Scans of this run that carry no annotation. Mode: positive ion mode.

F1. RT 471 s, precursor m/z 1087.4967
70.0652	15
86.0969	5
249.1231	100
277.1183	82
295.1287	63
362.2072	38
390.2022	30
404.1820	9
408.2129	7
473.2392	3
501.2345	31
652.2970	8
680.2927	9
684.3225	6
793.3744	44
1087.4958	56

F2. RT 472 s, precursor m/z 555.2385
86.0966	20
152.0707	52
295.1302	17
394.1782	6
555.2365	100

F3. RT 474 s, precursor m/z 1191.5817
155.0928	12
277.1172	7
382.1880	5
399.2136	54
1191.5796	100

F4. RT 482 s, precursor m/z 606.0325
110.0712	100
155.0925	20
277.1178	10

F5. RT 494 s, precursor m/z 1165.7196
86.0964	54
136.0758	100
226.1186	18
407.2667	5
1165.7200	98

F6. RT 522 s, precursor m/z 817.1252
110.0712	78
277.1183	100
390.2023	27
407.2279	52
428.1561	63
814.3738	29

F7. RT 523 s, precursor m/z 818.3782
110.0713	19
277.1178	19
428.1566	17
429.2089	4
818.3769	100

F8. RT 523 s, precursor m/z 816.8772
86.0962	66
277.1178	100
390.2021	32
407.2289	50
428.1574	57
798.3719	17
807.3838	29
814.3800	34

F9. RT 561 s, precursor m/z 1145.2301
86.0960	5
226.1182	6
277.1177	45
380.1817	16
474.1874	100
616.2998	13
1108.5551	11

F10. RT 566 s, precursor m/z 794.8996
86.0964	68
131.1179	18
249.1237	70
277.1184	100
362.2077	20
390.2030	39
404.1831	12
407.2291	29
501.2358	7
680.2923	5
779.3973	7
786.8889	23
793.3764	19
794.9002	32

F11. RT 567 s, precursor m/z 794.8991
86.0964	64
131.1177	15
152.0705	6
249.1234	69
277.1184	100
362.2071	21
390.2028	46
404.1825	12
407.2294	31
501.2349	9
666.3141	4
680.2930	5
779.3961	7
786.3846	21
793.3759	17

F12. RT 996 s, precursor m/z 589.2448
460.2265	7
529.2234	12
533.2531	41
589.2424	100

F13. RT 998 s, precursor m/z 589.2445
460.2240	4
533.2558	33
589.2424	100

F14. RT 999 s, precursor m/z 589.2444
483.2163	5
485.2338	8
529.2236	15
533.2546	31
589.2424	100

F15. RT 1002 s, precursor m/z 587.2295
121.1011	5
455.2232	7
483.2195	15
511.2125	12
529.2207	9
543.2401	9
587.2265	100

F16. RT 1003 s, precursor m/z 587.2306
121.1022	7
135.1170	6
455.2238	5
483.2184	17
511.2124	15
527.2078	8
587.2278	100

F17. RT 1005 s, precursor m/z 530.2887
103.0398	10
389.2695	32
500.2215	19
515.2444	100

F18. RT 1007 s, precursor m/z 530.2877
103.0384	10
389.2684	40
500.2218	16
515.2449	100

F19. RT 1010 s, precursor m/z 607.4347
91.0548	59
105.0701	74
109.1009	37
119.0857	60
133.1021	70
147.1164	48
161.1332	62
184.0736	100
213.1657	32

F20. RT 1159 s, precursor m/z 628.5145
81.0697	5
85.0283	66
95.0855	18
145.0494	20
628.5132	100

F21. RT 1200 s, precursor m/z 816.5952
104.1068	56
132.1017	19
184.0727	100
798.5837	4
814.5926	7
816.5942	37

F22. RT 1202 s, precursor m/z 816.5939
104.1072	59
132.1015	22
184.0730	100
798.5870	5
816.5953	39

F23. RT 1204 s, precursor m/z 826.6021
104.1067	21
184.0728	100
824.6490	8
826.6008	27

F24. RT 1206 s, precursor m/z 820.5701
104.1070	100
132.1019	32
178.1075	6
184.0732	79
305.2130	3
817.5974	4
818.5964	3
820.5699	98

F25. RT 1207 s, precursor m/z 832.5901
104.1071	29
132.1019	18
184.0733	100
220.0375	10
276.1430	3
706.4858	6
832.5905	61

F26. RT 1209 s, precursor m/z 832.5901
104.1070	32
132.1021	19
184.0732	100
220.0369	9
348.1645	4
624.4460	3
706.4851	4
786.5471	4
832.5890	65

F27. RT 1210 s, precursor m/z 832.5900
104.1069	35
132.1019	21
184.0732	100
220.0375	10
348.1677	5
706.4854	5
786.5479	4
832.5903	60

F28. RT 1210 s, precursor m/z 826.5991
104.1070	25
184.0732	100
824.6491	7
826.6019	37

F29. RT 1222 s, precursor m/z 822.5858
104.1069	100
132.1017	33
184.0730	43
820.5688	34
822.5840	77

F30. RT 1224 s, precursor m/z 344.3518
74.0607	25
249.2326	100

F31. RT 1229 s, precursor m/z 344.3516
135.0914	26
235.2165	100
249.2319	97

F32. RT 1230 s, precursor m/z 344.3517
135.0916	23
233.2015	13
235.2169	100
249.2326	91

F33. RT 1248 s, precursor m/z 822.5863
104.1072	95
132.1020	30
184.0735	36
820.6194	4
822.5860	100

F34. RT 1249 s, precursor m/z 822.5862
104.1070	93
132.1020	30
184.0732	42
820.6193	4
822.5858	100

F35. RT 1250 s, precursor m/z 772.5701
104.1071	92
132.1019	29
184.0732	35
769.5928	5
772.5707	100

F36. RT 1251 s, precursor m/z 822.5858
104.1070	94
132.1018	29
184.0733	43
820.6187	5
822.5862	100

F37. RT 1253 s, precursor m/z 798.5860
104.1071	90
132.1018	30
184.0733	85
796.6168	10
798.5856	100

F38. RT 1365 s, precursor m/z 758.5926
85.0289	4
101.0710	68
184.0731	100
520.3646	18
758.5901	56

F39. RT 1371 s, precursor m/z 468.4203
83.0857	11
97.1017	17
109.1019	3
468.4200	100

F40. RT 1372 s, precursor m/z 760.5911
101.0714	22
184.0736	100
236.1499	11
498.3794	6
758.5951	13
760.5920	32

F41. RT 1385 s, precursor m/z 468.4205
83.0857	12
97.1014	16
135.1160	2
468.4196	100

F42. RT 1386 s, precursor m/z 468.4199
69.0711	2
83.0856	13
97.1013	15
149.1325	2
468.4190	100

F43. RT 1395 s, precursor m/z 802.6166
104.1072	100
132.1022	31
184.0730	32
389.2682	5
800.6010	26
802.6156	89

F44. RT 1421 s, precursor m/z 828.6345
104.1073	75
132.1023	24
184.0737	63
826.5913	3
828.6326	100

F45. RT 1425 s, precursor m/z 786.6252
86.0969	5
184.0737	100
236.1497	8
276.2694	17
522.3807	10
766.6176	6
784.5831	9
786.6226	37

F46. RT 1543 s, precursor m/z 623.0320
125.9921	19
186.9640	8
269.9379	19
274.9322	12
289.9439	30
311.9485	14
331.9530	38
351.9605	31
353.9568	14
393.9713	68
455.9886	44
540.0073	100

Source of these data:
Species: Orbicella faveolata
Acquired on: impact II
Preparation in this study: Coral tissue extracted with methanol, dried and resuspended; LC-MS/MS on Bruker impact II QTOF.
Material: coral tissue extract
Treatment: amoxicillin and epoxy
Setting: ECA
Time: Summer
Project: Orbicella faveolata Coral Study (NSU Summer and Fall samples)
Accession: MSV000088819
